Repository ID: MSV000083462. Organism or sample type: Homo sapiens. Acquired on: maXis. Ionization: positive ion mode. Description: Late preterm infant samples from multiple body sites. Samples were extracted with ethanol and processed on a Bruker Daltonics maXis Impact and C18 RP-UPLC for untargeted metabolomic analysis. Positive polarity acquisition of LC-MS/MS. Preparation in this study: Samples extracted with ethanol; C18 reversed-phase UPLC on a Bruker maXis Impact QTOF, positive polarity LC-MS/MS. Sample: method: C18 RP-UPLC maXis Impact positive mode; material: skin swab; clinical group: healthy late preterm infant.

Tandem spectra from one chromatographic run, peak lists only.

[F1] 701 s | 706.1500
(706.149 100.0),(365.136 26.2),(679.464 8.7),(467.310 8.1),(496.832 7.8),(621.420 7.8),(438.288 7.7),(409.267 7.4),(447.291 7.3),(505.337 7.2),(380.245 6.9),(525.353 6.5),(389.254 6.0),(409.766 5.7),(186.126 5.4),(496.331 5.3),(438.790 4.5),(366.140 4.4)

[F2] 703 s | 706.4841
(706.485 100.0),(365.136 14.5),(409.267 10.0),(447.293 9.8),(438.287 8.3),(505.337 7.2),(679.460 6.8),(496.331 6.6),(467.310 6.2),(621.419 6.1),(389.254 6.0),(563.372 5.2),(380.248 4.8),(525.346 4.7),(175.132 4.5),(366.141 4.4),(186.124 3.6),(525.852 3.5)

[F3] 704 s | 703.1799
(438.288 100.0),(409.266 81.2),(496.330 76.7),(365.135 73.2),(447.295 71.5),(679.463 69.6),(621.418 65.9),(389.251 65.3),(380.250 62.9),(505.335 57.1),(496.834 55.5),(467.305 54.7),(563.375 48.5),(525.345 45.9),(175.136 39.4),(117.091 33.3),(680.464 32.6),(186.125 32.5)

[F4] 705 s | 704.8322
(438.289 100.0),(365.137 99.5),(621.418 85.8),(679.462 80.6),(447.295 79.8),(505.332 69.8),(409.267 61.6),(467.311 61.0),(389.253 58.2),(563.378 56.6),(525.351 56.3),(496.332 55.9),(554.373 54.6),(175.132 50.6),(409.771 41.8),(496.826 41.7),(117.091 39.6),(342.220 38.2)

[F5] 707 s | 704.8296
(447.293 100.0),(409.268 99.8),(365.135 87.0),(496.330 82.5),(505.335 72.9),(679.458 71.8),(389.251 70.8),(563.379 68.5),(467.307 66.8),(525.350 63.3),(380.245 63.2),(621.419 62.5),(438.289 62.0),(175.133 50.5),(680.468 49.9),(117.091 48.4),(467.811 46.5),(438.788 46.0)

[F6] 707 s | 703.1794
(438.289 100.0),(409.266 85.7),(389.249 82.6),(467.309 82.4),(496.332 70.7),(365.132 70.3),(525.353 65.3),(563.378 59.8),(505.330 59.8),(380.245 56.2),(679.459 56.2),(621.424 51.9),(175.133 44.6),(447.296 44.3),(496.832 40.7),(409.770 38.6),(467.809 38.6),(351.226 36.9)

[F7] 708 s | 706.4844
(706.484 100.0),(438.290 7.3),(467.308 7.3),(409.265 6.6),(447.293 6.4),(365.135 6.3),(496.329 6.2),(679.461 5.8),(505.336 4.7),(563.374 4.5),(621.420 4.5),(389.251 4.3),(380.244 4.2),(525.352 4.2),(117.092 3.8),(496.833 3.4),(525.855 3.3),(554.376 3.3)

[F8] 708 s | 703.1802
(409.267 100.0),(438.290 94.5),(447.290 84.0),(679.463 68.3),(505.334 60.8),(467.311 58.4),(496.328 58.3),(117.092 49.9),(563.375 47.4),(467.808 45.8),(389.250 45.3),(175.132 42.0),(621.421 37.3),(380.248 36.4),(525.352 33.8),(438.790 33.0),(365.135 32.5),(554.371 31.6)

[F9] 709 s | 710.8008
(707.152 100.0),(707.489 63.0),(365.135 27.9),(707.821 26.8),(706.817 23.8),(366.140 12.7),(706.500 7.5),(708.155 7.4),(174.075 4.2),(563.380 3.7),(679.449 3.7),(249.062 3.6),(423.197 3.5),(367.140 3.4),(261.131 3.1),(707.953 3.1)

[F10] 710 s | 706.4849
(706.484 100.0),(438.288 7.9),(365.136 7.4),(409.268 6.4),(467.310 6.4),(389.251 5.5),(505.335 5.2),(679.460 5.0),(447.291 5.0),(496.328 4.9),(563.380 4.6),(525.351 4.6),(380.247 4.4),(621.418 4.3),(117.092 4.0),(438.789 3.5),(351.227 3.1),(186.126 3.1)

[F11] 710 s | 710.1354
(706.818 100.0),(706.484 94.8),(707.153 51.7),(707.486 21.4),(365.135 11.7),(706.148 9.1),(707.822 5.0),(366.136 2.8),(708.151 2.2),(706.912 2.1),(367.137 1.6),(707.415 1.4),(706.672 1.3),(481.238 1.3),(679.462 1.2),(563.388 1.2),(175.069 1.1),(707.764 1.1)

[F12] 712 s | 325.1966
(233.901 100.0),(116.972 50.6),(251.910 48.9),(228.895 48.6),(238.878 45.8),(261.895 42.2),(256.888 39.8),(210.883 30.1),(215.890 26.9),(115.965 26.8),(235.895 26.1),(279.904 21.0),(230.870 18.8),(220.870 18.6),(263.891 16.9),(246.905 16.3),(281.904 15.1),(240.874 12.6)

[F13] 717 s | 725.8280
(725.828 100.0),(438.290 10.6),(679.457 10.2),(467.315 10.1),(380.746 9.6),(389.259 9.3),(409.768 8.8),(117.091 8.1),(409.269 7.7),(371.240 7.3),(380.244 6.6),(505.353 6.6),(496.330 6.2)

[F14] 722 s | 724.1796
(467.304 100.0),(389.251 96.0),(621.419 84.0),(467.807 76.8),(563.383 76.8),(186.125 68.8),(409.268 64.0)

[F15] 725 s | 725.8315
(725.832 100.0),(563.380 4.4),(621.414 3.8),(467.309 3.4),(467.810 3.4),(447.298 2.9),(389.252 2.8),(438.294 2.7),(409.265 2.5),(117.089 2.4),(496.329 2.4),(612.422 2.2),(554.372 2.1)

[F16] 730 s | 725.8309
(725.832 100.0),(320.866 2.9),(226.949 2.2),(467.309 2.1),(388.851 1.7),(706.487 1.3),(525.349 1.3),(409.773 1.2),(216.921 1.2),(175.132 1.2),(252.875 1.1),(380.751 1.1),(496.828 1.1),(447.293 1.1),(525.853 1.1),(456.837 1.0),(438.284 1.0),(437.279 1.0)

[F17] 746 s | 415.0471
(149.059 100.0),(105.035 26.0),(283.026 18.2),(238.998 13.5),(212.984 11.7),(150.984 11.2),(150.063 9.8),(265.015 7.8),(195.009 7.4),(284.028 5.2),(220.990 5.2),(230.995 4.3),(106.036 4.0),(177.002 3.3),(194.975 3.2),(168.995 3.1),(257.007 2.4),(200.982 2.1)
